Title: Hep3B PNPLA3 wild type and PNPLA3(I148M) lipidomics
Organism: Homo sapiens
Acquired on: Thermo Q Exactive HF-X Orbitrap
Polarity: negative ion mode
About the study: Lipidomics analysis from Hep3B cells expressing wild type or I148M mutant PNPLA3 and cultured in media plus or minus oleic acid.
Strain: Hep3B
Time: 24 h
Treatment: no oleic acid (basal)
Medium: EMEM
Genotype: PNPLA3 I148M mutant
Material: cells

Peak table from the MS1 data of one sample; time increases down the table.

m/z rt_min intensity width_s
787.523 8.97 2.6e5 13
1067.657 8.97 5.8e4 6
378.918 8.97 5.5e4 13
807.516 8.97 4.1e4 6
719.459 8.97 3.9e4 6
857.524 8.98 1.1e5 11
242.994 8.98 5.9e4 11
1354.784 9.00 9.7e4 6
718.575 9.04 1.1e5 12
771.578 9.04 8.0e4 21
730.467 9.04 7.6e4 10
813.490 9.04 6.2e4 5
816.540 9.04 6.1e4 16
520.910 9.04 4.9e4 8
224.880 9.04 4.7e4 27
815.561 9.06 6.4e4 8
834.510 9.06 5.8e4 5
348.954 9.06 4.5e4 14
210.969 9.06 4.4e4 45
806.498 9.07 1.9e5 9
359.071 9.09 5.3e4 14
368.961 9.09 4.7e4 12
783.519 9.09 4.4e4 12
859.478 9.10 3.7e4 13
767.487 9.12 1.0e5 5
719.573 9.12 5.2e4 19
226.966 9.12 4.5e4 13
401.082 9.12 4.0e4 15
749.598 9.14 1.6e5 36
1151.706 9.14 1.1e5 6
718.467 9.14 4.5e4 14
664.482 9.14 4.5e4 4
297.059 9.14 3.7e4 27
701.584 9.15 2.9e5 53
791.489 9.15 1.0e5 13
808.521 9.15 6.4e4 9
870.584 9.15 5.0e4 15
719.496 9.15 3.6e4 6
662.477 9.16 2.6e5 15
875.508 9.16 9.9e4 10
